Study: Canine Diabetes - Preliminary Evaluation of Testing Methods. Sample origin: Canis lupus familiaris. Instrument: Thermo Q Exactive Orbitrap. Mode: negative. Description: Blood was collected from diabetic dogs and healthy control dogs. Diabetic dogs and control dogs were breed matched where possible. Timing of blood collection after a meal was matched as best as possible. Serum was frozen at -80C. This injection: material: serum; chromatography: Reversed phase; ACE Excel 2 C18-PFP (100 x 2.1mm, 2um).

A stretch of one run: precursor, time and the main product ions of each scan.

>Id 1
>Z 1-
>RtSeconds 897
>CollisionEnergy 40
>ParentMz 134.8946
  99.9257 7.6
  134.8946 100.0

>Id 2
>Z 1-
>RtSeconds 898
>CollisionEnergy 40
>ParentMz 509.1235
  79.9571 19.4
  99.9258 100.0
  108.0102 12.9
  115.9207 15.3
  118.9243 13.3
  148.9437 13.3
  176.8957 12.7
  177.9032 24.1
  177.9391 20.1
  296.8506 13.3
  333.9017 15.6
  421.8122 15.8
  506.3401 14.6
  509.1250 28.9

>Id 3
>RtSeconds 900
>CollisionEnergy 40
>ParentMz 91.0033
  51.0463 41.7
  53.0930 50.1
  56.7410 39.6
  65.0139 100.0
  83.8462 43.6

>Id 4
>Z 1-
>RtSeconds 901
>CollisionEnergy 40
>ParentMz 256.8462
  99.9257 9.3
  116.9287 100.0

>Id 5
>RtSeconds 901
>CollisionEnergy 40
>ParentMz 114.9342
  68.9950 1.2
  97.9311 32.8
  114.9342 100.0

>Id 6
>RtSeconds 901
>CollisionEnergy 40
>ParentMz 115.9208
  89.0142 3.1
  97.9311 8.3
  99.9257 100.0

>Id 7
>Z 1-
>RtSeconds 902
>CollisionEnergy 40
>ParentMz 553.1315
  55.5446 9.2
  65.3165 8.7
  82.3602 8.5
  99.9259 14.2
  112.4564 8.9
  116.9285 100.0
  169.4162 10.8

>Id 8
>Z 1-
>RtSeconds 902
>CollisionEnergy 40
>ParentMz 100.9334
  83.9305 2.0
  100.9334 100.0

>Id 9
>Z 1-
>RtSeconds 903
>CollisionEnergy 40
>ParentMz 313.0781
  74.9902 48.7
  91.0218 100.0
  93.0013 32.3
  100.9338 10.1
  267.8429 6.1

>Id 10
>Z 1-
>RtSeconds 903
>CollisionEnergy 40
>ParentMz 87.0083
  62.6443 15.9
  71.7915 17.6
  76.8691 16.2
  87.0084 100.0

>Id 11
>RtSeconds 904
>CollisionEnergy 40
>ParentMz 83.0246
  66.0089 0.5
  66.9586 1.1
  68.0010 0.9
  75.1016 0.5
  76.0711 0.6
  83.0247 100.0

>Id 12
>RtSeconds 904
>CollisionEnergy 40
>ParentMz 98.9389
  78.9652 1.7
  98.9389 100.0

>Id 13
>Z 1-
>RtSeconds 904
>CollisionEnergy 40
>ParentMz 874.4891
  78.9588 4.4
  99.9259 6.9
  116.9286 100.0
  303.2335 9.1
  814.5417 5.9

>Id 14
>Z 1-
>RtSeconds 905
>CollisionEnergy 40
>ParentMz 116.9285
  99.9258 33.9
  100.9263 1.2
  116.9286 100.0

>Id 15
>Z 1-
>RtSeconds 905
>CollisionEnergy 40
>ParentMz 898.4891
  99.9256 3.4
  112.9860 2.6
  114.9343 2.8
  116.9286 100.0

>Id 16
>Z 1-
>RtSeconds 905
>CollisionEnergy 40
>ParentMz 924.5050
  99.9255 5.0
  116.9287 100.0
  183.0546 2.7
  397.2047 3.2

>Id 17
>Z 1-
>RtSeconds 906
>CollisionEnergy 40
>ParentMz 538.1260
  99.9257 100.0
  118.9241 22.9
  474.1373 20.7
  488.4461 15.4

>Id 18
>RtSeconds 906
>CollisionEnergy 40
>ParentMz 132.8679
  65.0141 3.3
  79.0593 0.7
  97.9308 1.1
  105.0467 0.8
  106.0413 1.0
  107.1056 0.8
  132.8680 100.0

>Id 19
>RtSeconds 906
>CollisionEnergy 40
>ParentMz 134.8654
  99.9256 32.8
  134.8658 100.0

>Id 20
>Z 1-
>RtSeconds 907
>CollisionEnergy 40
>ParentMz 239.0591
  74.9902 16.4
  91.0219 17.5
  93.0014 6.7
  116.9286 7.3
  137.8667 4.7
  145.1832 3.6
  149.0096 4.7
  175.2186 3.6
  176.8947 3.9
  194.9055 4.7
  223.0292 100.0

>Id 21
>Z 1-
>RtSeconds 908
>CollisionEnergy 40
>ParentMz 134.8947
  99.9257 7.5
  134.8947 100.0

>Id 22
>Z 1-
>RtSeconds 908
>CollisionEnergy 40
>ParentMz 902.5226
  70.9125 2.2
  82.9315 2.6
  94.9520 2.2
  99.9258 3.6
  100.9338 2.5
  116.9287 100.0
  117.9290 3.1
  118.9277 2.3
  219.1105 2.4
  264.2092 2.5
  402.4017 2.5
  498.1387 2.5
  623.9437 2.8

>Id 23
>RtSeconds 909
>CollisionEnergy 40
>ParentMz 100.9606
  83.9304 6.9
  100.9608 100.0

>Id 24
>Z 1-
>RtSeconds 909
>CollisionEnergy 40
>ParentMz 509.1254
  66.9143 11.1
  70.0097 10.2
  77.9423 13.8
  79.9568 28.3
  83.8899 12.4
  99.9257 100.0
  100.9339 13.5
  115.9211 14.1
  162.9157 17.2
  177.9024 23.1
  177.9393 15.8
  179.9195 13.9
  247.0078 10.9
  269.1955 11.6
  509.1242 48.4

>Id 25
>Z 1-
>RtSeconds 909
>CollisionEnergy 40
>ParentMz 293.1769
  95.0595 26.5
  96.9599 100.0
  136.0885 28.2
  137.0257 24.4
  195.9720 23.4
  220.1453 29.9
  253.9904 24.1
  277.2908 24.9
  293.1794 43.9

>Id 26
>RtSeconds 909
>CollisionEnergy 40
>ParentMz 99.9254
  80.9910 0.7
  83.9308 0.8
  97.9310 7.4
  99.9258 100.0

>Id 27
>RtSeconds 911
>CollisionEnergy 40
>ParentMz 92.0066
  50.0028 2.5
  65.0139 100.0

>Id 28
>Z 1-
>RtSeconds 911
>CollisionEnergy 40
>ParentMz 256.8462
  99.9258 7.6
  116.9286 100.0

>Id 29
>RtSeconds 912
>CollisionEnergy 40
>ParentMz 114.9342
  68.9950 1.0
  97.9311 33.5
  114.9342 100.0

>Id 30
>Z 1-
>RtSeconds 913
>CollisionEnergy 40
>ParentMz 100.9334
  83.9304 1.3
  100.9334 100.0

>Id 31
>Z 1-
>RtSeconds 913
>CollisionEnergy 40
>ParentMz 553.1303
  73.9186 9.9
  99.9254 14.6
  104.0598 9.9
  116.9286 100.0
  250.2732 9.8
  386.9666 10.4
  553.1305 20.8

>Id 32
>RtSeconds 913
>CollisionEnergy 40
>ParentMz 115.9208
  97.9312 7.3
  99.9258 100.0

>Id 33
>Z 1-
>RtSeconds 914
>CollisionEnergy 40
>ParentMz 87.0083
  59.1074 15.3
  67.7466 15.5
  87.0085 100.0

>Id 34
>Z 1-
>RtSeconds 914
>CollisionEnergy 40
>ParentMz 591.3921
  59.0132 24.7
  97.9246 17.2
  149.0606 100.0
  154.8983 24.6
  174.1542 17.6
  225.0924 18.0
  258.3126 25.3
  270.9131 20.3
  453.3298 22.6
  591.3954 40.7

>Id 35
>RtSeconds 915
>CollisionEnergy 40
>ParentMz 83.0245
  68.0009 2.2
  83.0247 100.0

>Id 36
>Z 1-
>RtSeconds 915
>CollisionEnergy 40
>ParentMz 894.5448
  108.6850 19.9
  112.9860 100.0
  129.8200 19.9
  144.6331 21.7
  553.6978 21.8

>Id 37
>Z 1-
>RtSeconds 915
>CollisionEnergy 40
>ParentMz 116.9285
  92.0874 1.1
  99.9258 38.1
  100.9261 1.5
  116.9286 100.0

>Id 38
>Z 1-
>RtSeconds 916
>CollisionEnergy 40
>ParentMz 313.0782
  74.9901 50.0
  91.0217 100.0
  93.0011 52.2
  99.9258 6.2
  100.9334 7.7
  112.0821 5.7
  195.1860 6.9

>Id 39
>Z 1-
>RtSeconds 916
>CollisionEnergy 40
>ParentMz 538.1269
  92.0799 36.3
  99.9258 100.0
  102.9294 22.3
  118.9241 21.2
  232.0829 16.6
  305.8797 19.5
  474.1334 21.3

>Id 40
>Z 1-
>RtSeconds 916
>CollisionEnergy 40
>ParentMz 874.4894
  78.9585 3.6
  99.9254 5.0
  116.9287 100.0
  303.2331 9.7
  814.5372 3.7

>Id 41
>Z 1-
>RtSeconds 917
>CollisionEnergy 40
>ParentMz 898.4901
  99.9258 7.1
  112.9860 6.3
  114.9344 3.5
  116.9286 100.0
  116.9578 2.1

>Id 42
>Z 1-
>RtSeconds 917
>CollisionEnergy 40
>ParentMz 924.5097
  116.9286 100.0
  117.9292 2.9
  469.0874 2.8
  737.7770 3.4
  850.5328 3.9

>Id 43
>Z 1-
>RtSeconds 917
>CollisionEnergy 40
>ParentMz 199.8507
  66.0031 4.8
  99.9258 97.6
  162.8390 8.6
  164.8359 7.8
  199.8510 100.0

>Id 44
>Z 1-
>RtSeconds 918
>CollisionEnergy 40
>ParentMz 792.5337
  75.0410 9.6
  78.9588 10.4
  81.9338 9.3
  82.8997 10.4
  116.9286 10.1
  159.0258 10.0
  255.2333 24.3
  279.2345 100.0
  395.1075 9.5
  440.5352 13.1
  605.9120 11.3
  742.5385 14.6
  783.6704 12.0

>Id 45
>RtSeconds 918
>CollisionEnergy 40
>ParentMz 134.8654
  99.9257 36.9
  134.8657 100.0

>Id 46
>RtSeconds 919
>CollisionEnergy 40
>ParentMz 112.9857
  68.9952 100.0
  112.9854 3.5

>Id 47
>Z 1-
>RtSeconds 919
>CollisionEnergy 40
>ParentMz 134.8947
  99.9257 7.6
  134.8947 100.0

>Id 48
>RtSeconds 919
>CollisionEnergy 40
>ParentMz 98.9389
  55.0182 1.8
  56.9159 2.1
  98.9390 100.0

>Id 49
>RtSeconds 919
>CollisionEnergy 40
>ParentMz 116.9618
  99.9258 100.0
  100.9259 2.8

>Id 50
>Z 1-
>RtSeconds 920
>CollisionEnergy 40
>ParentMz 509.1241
  72.9379 10.4
  79.9570 23.6
  92.0808 18.3
  99.9260 100.0
  100.9338 15.1
  177.9038 21.1
  177.9393 43.5
  194.9076 12.1
  261.9149 10.8
  509.1241 56.7

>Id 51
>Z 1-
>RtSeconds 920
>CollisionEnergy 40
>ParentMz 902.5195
  92.0873 4.0
  99.9254 2.8
  100.9337 4.1
  115.9206 3.9
  116.9287 100.0
  117.9290 11.1
  258.2747 2.4
  552.6268 2.7
  567.1094 2.4
  598.5797 2.7
  674.8600 2.7
  796.6545 3.2

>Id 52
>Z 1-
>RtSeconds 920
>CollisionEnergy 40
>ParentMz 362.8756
  99.9258 100.0
  169.0623 25.9
  278.9279 24.3
  350.0984 26.5

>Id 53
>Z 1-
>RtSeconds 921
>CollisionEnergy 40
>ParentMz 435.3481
  139.1130 100.0
  171.1019 35.6
  194.9818 30.4
  277.2166 51.7
  295.2290 45.8
  326.8568 25.7
  398.1036 29.4
  435.3438 60.6

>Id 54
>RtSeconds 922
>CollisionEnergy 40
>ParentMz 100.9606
  83.9304 4.9
  100.9607 100.0

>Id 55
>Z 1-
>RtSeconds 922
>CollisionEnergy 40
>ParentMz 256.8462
  99.9259 7.7
  116.9286 100.0

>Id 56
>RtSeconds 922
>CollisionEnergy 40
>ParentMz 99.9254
  97.9311 5.0
  99.9258 100.0

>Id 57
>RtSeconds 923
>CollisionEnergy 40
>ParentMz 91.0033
  63.8850 40.5
  65.0139 100.0

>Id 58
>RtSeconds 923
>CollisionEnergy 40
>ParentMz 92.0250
  65.0139 100.0
  92.0250 68.0

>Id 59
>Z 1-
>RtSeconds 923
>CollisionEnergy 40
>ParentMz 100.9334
  83.9303 1.6
  100.9335 100.0

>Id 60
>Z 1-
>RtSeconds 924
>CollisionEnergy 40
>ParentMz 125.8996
  64.0934 7.9
  77.4219 8.0
  125.9001 100.0
